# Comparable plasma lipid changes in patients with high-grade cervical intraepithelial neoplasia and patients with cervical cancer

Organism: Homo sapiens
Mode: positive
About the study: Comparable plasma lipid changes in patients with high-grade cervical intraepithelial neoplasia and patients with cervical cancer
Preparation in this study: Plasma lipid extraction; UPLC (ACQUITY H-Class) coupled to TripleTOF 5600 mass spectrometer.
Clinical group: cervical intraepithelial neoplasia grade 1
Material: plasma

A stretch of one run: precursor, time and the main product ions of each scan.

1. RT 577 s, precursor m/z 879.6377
mz  abundance
821.557  26
821.569  63
821.597  47
821.614  31
879.629  96
879.638  100
879.650  100

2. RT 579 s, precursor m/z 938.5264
mz  abundance
524.170  5
722.897  5
806.561  5
935.636  10
938.516  59
938.525  85
938.533  100

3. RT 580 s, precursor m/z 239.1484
mz  abundance
59.049  4
89.060  14
133.084  32
133.087  18
197.087  9
197.109  4
197.127  4
203.137  4
211.141  4
221.125  4
221.158  9
221.232  4
239.147  100
239.151  77

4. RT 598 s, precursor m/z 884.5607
mz  abundance
784.571  19
806.537  26
806.581  26
840.541  34
884.552  100

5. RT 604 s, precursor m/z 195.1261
mz  abundance
89.058  51
89.064  33
111.057  16
116.969  33
133.082  33
149.133  16
150.950  16
153.030  16
153.061  16
153.106  16
195.129  100

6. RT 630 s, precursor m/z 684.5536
mz  abundance
221.080  7
667.541  15
684.546  100
684.557  69

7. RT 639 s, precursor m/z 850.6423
mz  abundance
792.565  45
792.577  89
792.584  77
792.592  84
792.604  89
792.612  45
850.634  72
850.647  100

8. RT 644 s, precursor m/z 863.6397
mz  abundance
734.544  17
761.586  11
792.569  11
832.547  17
863.632  100
863.640  55
863.648  55

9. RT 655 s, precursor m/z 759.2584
mz  abundance
184.069  24
732.592  62
732.600  50
732.615  100

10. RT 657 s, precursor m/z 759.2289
mz  abundance
734.570  100
757.543  100

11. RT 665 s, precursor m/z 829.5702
mz  abundance
771.582  41
771.601  66
771.617  75
810.571  41
810.591  100
810.611  67
829.563  67
829.575  74

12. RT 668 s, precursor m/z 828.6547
mz  abundance
770.577  26
770.593  79
770.601  79
770.616  56
770.624  59
770.636  32
828.647  100
828.659  71

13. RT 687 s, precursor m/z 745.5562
mz  abundance
184.071  33
604.527  66
604.540  44
745.545  88
745.553  100

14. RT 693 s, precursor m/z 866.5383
mz  abundance
806.470  8
806.482  12
806.498  12
806.506  20
811.589  8
861.314  8
866.534  95
866.543  100

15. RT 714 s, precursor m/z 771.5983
mz  abundance
184.071  3
741.811  3
750.193  3
771.601  100

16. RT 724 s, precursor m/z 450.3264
mz  abundance
59.061  63
59.070  31
113.131  6
450.330  100

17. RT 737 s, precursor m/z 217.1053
mz  abundance
59.062  4
98.974  18
111.116  9
158.006  14
158.012  27
158.015  27
158.019  27
217.104  100

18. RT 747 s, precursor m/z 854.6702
mz  abundance
796.588  28
796.604  68
796.612  74
796.628  62
796.640  28
796.652  28
796.664  15
854.662  95
854.674  100

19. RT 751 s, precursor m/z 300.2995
mz  abundance
67.058  5
133.085  20
177.109  25
283.161  30
283.168  50
283.173  100
283.177  85
283.242  5
283.263  5
283.294  5
284.046  5
300.298  15

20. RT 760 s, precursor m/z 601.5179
mz  abundance
88.115  6
601.517  100
601.524  94

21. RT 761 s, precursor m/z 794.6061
mz  abundance
259.144  5
732.328  5
732.871  11
735.482  5
794.598  95
794.610  100
794.618  89

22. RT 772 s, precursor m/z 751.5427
mz  abundance
588.556  2
637.711  2
645.915  2
647.334  2
663.703  2
689.783  2
690.693  2
692.134  2
693.317  2
699.760  2
707.135  2
707.736  2
708.082  2
716.881  2
751.537  100
751.545  54

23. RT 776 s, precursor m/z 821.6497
mz  abundance
762.796  11
763.580  73
763.588  84
763.600  84
763.619  47
763.635  37
812.668  16
821.642  84
821.654  100

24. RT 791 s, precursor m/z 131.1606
mz  abundance
57.078  5
58.084  5
60.041  5
74.101  5
75.101  5
88.112  5
89.036  5
89.058  5
89.115  5
131.157  47
131.160  100

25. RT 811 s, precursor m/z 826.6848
mz  abundance
184.076  8
826.677  100
826.689  52

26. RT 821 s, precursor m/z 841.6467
mz  abundance
184.069  4
814.682  8
841.635  100
841.643  83

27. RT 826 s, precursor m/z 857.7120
mz  abundance
799.625  29
799.637  33
799.649  100
799.665  97
799.673  72
799.685  55
857.712  84
857.720  63

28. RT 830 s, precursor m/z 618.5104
mz  abundance
59.059  4
560.342  4
618.508  100
618.519  77

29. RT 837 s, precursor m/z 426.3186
mz  abundance
59.062  5
69.070  5
88.116  5
325.227  5
339.166  5
340.940  5
341.838  5
366.148  5
367.290  5
368.140  5
368.205  5
382.983  5
384.109  5
385.167  5
426.316  100
426.325  55

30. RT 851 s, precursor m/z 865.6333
mz  abundance
810.662  9
835.668  14
836.661  9
865.629  100
865.642  77

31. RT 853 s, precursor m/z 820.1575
mz  abundance
51.029  4
809.649  8
820.148  100
820.160  66

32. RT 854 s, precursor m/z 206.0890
mz  abundance
57.071  5
146.920  19
149.018  33
149.023  52
149.027  38
150.025  100
150.032  43
206.091  24

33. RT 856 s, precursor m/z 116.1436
mz  abundance
74.100  11
116.144  100

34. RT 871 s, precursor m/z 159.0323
mz  abundance
54.993  9
97.990  9
98.970  31
98.974  91
98.977  100
98.981  55
98.990  13
99.983  18
159.033  27

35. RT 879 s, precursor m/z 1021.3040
mz  abundance
961.605  19
1021.301  100
1021.315  81

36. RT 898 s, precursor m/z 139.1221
mz  abundance
56.048  4
69.037  4
77.042  4
80.016  4
80.947  4
81.073  4
83.075  4
96.074  4
97.075  14
97.083  14
97.991  9
98.099  4
104.983  4
110.082  4
139.121  100

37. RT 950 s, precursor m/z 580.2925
mz  abundance
301.135  58
301.140  100
301.148  58
302.134  46
302.139  80
302.147  85
580.290  77
580.297  81

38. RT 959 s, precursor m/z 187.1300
mz  abundance
88.020  11
104.991  11
127.952  24
127.957  18
127.962  29
169.960  53
169.964  71
169.967  100
187.128  64

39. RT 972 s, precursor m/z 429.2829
mz  abundance
59.063  18
429.282  100

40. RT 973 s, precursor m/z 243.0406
mz  abundance
124.967  14
141.995  33
142.001  19
165.992  24
165.996  29
166.001  29
183.018  76
184.981  14
184.993  29
184.998  19
243.043  100
